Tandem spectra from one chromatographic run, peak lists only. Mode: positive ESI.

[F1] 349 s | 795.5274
409.2531	100
410.2599	25
411.2624	17
104.1155	12
405.2239	11
411.2942	11
604.9178	11
410.3192	10
775.0062	10
423.2482	10
227.1064	9
467.8880	9
781.4111	9
201.1408	9
258.1365	9
346.9695	9
637.9375	8
115.0419	8

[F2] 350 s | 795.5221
409.2569	100
411.2625	13
410.2646	11
465.2431	10
410.3675	10
201.0844	10
331.2088	9
455.2174	9
327.7054	9
737.9834	9
304.6946	9
716.9933	9
107.9757	8
563.0219	8
664.7482	8
195.0920	8
309.1591	8
407.2428	8

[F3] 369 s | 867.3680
453.1683	100
454.1712	48
455.1675	43
437.1925	30
453.2203	25
456.1658	17
386.2645	15
266.1983	14
268.2585	14
438.2000	14
801.8911	14
184.0770	14
409.8394	14
166.1204	14
500.2735	14
370.1909	13
291.0814	13
129.1042	13

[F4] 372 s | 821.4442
437.1935	100
438.1942	40
407.2307	13
453.1645	12
407.2622	9
220.7823	9
439.2020	8
274.8130	8
392.1905	7
408.2480	7
421.1810	7
273.0890	7
371.0254	7
729.2497	7
404.2252	6
489.1324	6
674.2784	6
357.2227	6

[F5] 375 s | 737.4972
737.5018	100
407.2368	29
369.1883	25
437.1987	19
184.0740	16
399.8953	16
83.0718	16
357.1352	15
325.2832	15
381.2480	14
237.0373	13
300.0168	13
428.1805	13
119.0020	13
625.8625	13
730.6277	13
389.2227	12
335.2425	12

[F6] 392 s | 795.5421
795.5495	100
245.1305	12
303.0451	10
249.1052	10
381.2540	10
597.3292	10
429.2233	9
559.1371	9
392.2497	9
511.1456	9
234.1762	8
387.1601	8
543.1030	8
590.3069	8
184.0738	8
437.1904	8
667.9036	8
717.3550	8

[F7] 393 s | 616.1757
616.1758	100
557.1626	83
614.1877	29
558.1755	25
195.0893	18
148.0877	18
307.2260	14
343.1075	14
316.1997	14
495.0905	13
391.9627	13
426.0051	13
557.4091	13
335.1967	13
391.2585	12
582.2822	12
367.2144	12
379.2147	12

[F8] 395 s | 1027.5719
526.2948	100
502.2899	73
524.2706	72
527.2959	51
503.3016	29
548.2632	21
484.2623	18
520.3350	18
47.9266	18
385.2697	17
184.1036	16
525.2724	15
508.2800	15
546.2497	15
600.2808	15
526.2344	15
140.0714	14
362.2858	14

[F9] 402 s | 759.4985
391.2444	100
392.2461	44
389.2280	18
710.4027	16
393.2682	13
518.3391	13
669.0035	13
222.8874	12
301.9181	12
384.1777	12
309.3058	11
410.3996	11
95.0882	10
619.6442	10
127.1492	10
266.1468	10
415.2462	10
559.1653	10

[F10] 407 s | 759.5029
391.2448	100
392.2516	22
184.0774	11
389.2223	10
393.2565	9
391.3095	8
518.3218	6
460.3163	6
390.2301	5
185.0888	5
253.1085	5
124.9355	5
205.0839	5
535.2972	5
313.7931	5
496.4175	4
104.1296	4
327.1259	4

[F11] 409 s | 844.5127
518.3221	100
519.3224	28
104.1154	19
459.2465	18
520.3207	10
460.2603	6
349.2842	6
184.0773	6
333.1982	6
117.1001	6
395.4338	6
419.7348	5
538.3979	5
467.6864	5
392.2975	5
409.2075	5
461.2731	5
518.2130	5

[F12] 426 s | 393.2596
275.8384	100
324.1590	86
169.1029	82
202.9968	76
147.0972	75
290.0986	74
309.0396	69
281.1651	67
381.2254	67
137.1020	64
296.1017	64
136.9298	63
335.1812	63
351.1729	63
334.2829	61
195.1110	60
325.1583	60
163.1516	57

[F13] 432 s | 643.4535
317.2083	100
349.2325	99
350.2345	72
184.0768	30
351.2352	18
603.0753	18
318.2087	17
321.2415	17
120.9662	17
325.1299	17
179.0735	16
349.3392	16
389.2120	16
319.2246	16
400.2065	16
604.9855	15
238.0919	15
299.1747	15

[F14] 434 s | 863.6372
349.2332	100
537.3964	74
350.2365	39
538.3982	28
184.0774	21
349.2825	17
207.2443	11
539.3914	10
339.2989	10
135.0361	9
479.3465	9
351.2791	9
417.2578	9
241.1070	8
198.0345	8
393.1629	8
460.2092	7
314.3353	7

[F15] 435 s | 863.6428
349.2345	100
537.3933	62
350.2373	18
184.0786	17
538.3998	17
781.5288	8
351.2438	7
445.2261	7
539.3948	7
437.2093	7
479.2916	7
259.2335	7
366.1413	6
350.0873	6
672.3869	6
653.8518	6
77.9229	6
333.2455	6

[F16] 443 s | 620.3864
184.0766	100
185.0832	18
504.3328	12
335.1193	12
349.2411	11
95.0979	11
91.0615	11
295.2204	10
526.2917	10
279.2698	10
349.2801	9
342.2094	8
176.0673	8
247.2076	8
341.2980	8
125.0053	8
341.2172	8
276.1394	8

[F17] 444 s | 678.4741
349.2345	100
184.0762	43
133.0928	25
678.4781	23
291.2329	21
351.2367	18
121.0669	16
401.2296	14
177.0974	14
177.1162	13
136.0847	12
102.0631	12
287.1072	12
561.1649	11
137.1325	11
223.1486	11
247.2014	11
253.1418	11

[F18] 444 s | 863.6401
349.2343	100
537.3942	42
350.2377	29
184.0764	26
538.3956	17
351.2295	12
536.3698	11
537.4921	10
153.0755	9
810.5391	9
421.2813	9
350.1760	9
541.3460	9
190.9660	8
285.2039	8
401.1101	8
664.4456	8
385.2733	8

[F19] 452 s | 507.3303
507.3295	100
217.0767	17
257.1157	14
140.0741	14
505.3578	13
461.2174	12
421.2274	12
170.9878	11
259.1597	11
275.1595	11
281.7269	11
338.1072	11
364.9742	11
281.1867	10
323.2586	10
200.1047	10
208.0698	10
287.1276	10

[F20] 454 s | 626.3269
441.3212	100
442.3237	38
319.2173	30
342.3058	24
341.3058	24
95.0957	22
101.0314	16
268.1835	16
328.2375	15
331.2275	15
347.2158	15
270.1239	14
537.9305	13
151.1508	13
237.0133	13
252.1636	12
454.7585	12
354.3053	12

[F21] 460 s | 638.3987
184.0755	100
185.0759	11
638.3916	10
125.0056	8
347.2151	6
86.1044	5
315.2294	5
451.5122	5
98.9899	5
87.1099	4
137.0668	4
329.1342	4
218.0639	4
372.1393	4
273.1801	4
396.7057	4
311.2550	3
224.0157	3

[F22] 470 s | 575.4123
575.4058	100
291.2283	24
306.2118	22
297.2370	21
377.2533	17
181.1298	16
120.1018	14
143.0154	14
304.0589	13
148.0895	13
556.4453	13
135.1191	12
225.0792	12
365.1400	12
349.1750	12
556.1406	12
347.2134	11
437.3319	11

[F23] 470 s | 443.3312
443.3303	100
157.1040	16
363.0046	15
129.0769	14
343.2166	14
113.0040	13
137.0972	13
184.0818	13
227.1806	12
317.2032	12
254.1716	11
440.4594	11
210.1069	11
213.1634	11
232.1783	10
408.3672	10
342.0870	9
296.0945	9

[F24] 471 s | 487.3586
487.3577	100
363.2791	20
208.1176	19
320.1483	15
147.1208	15
276.1153	14
137.1344	13
427.2063	13
121.1058	12
346.9645	12
351.2481	12
339.2178	12
98.9879	12
293.1362	11
164.9360	11
162.1095	10
69.9129	10
424.2614	10

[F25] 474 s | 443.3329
443.3317	100
157.1049	17
441.2931	14
107.0946	13
245.2169	9
221.0506	9
155.0203	9
175.0029	9
387.2529	9
45.9887	8
358.1317	8
419.2392	8
423.2755	8
299.0469	8
379.2889	8
113.0083	8
242.1729	8
119.0913	8

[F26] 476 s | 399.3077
399.3050	100
171.1222	25
145.1076	21
157.1048	19
201.1625	17
296.2961	17
91.0650	16
159.1218	15
85.0435	15
162.1348	15
129.0723	14
139.0754	14
173.1119	14
363.2979	13
292.9013	13
175.1184	13
319.2987	13
343.2201	13

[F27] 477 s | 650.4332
184.0748	100
321.2409	60
650.4337	19
131.0922	16
468.3357	16
144.0655	16
521.3329	15
268.9420	15
220.0615	14
403.1854	14
210.1182	14
335.2521	13
164.9258	13
492.0367	13
602.3708	13
611.0176	13
211.0969	13
123.1243	12

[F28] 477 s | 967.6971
537.3873	100
538.3943	46
685.4562	16
350.9078	15
537.4594	15
549.1120	15
400.8737	12
659.0074	12
339.2177	11
343.2090	11
653.8686	11
700.4374	11
425.2527	11
459.3345	11
539.3865	11
451.2925	10
965.4194	10
385.2679	10

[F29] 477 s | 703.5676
184.0752	100
185.0791	25
181.8125	12
277.2229	11
544.4220	10
385.2757	10
125.0070	10
401.2589	9
205.0862	9
133.0934	9
184.1140	9
364.2590	8
424.9330	8
461.2751	8
126.1623	8
403.0338	8
655.3282	8
345.0675	8

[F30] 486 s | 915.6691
537.3927	100
559.2905	40
383.2390	29
401.2592	27
184.0763	26
560.2833	26
383.7623	21
409.1760	20
527.1316	20
335.1707	19
538.3969	19
711.4865	19
464.0129	17
377.2687	17
562.2717	17
277.1543	17
206.8956	16
629.5449	16

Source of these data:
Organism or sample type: Mus musculus
Instrument: maXis
Preparation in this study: Tissue and swab extracts in ethanol-water (9:1) or methanol-water (1:1) with sulfa drug internal standards; reverse phase C18 LC-MS, ESI positive, maXis impact HD QTOF.
Extract: methanol-water (1:1)
Sex: female
Health: healthy
Genotype: germ free
Method: extraction methanol-water (1:1); C18 positive ESI
Data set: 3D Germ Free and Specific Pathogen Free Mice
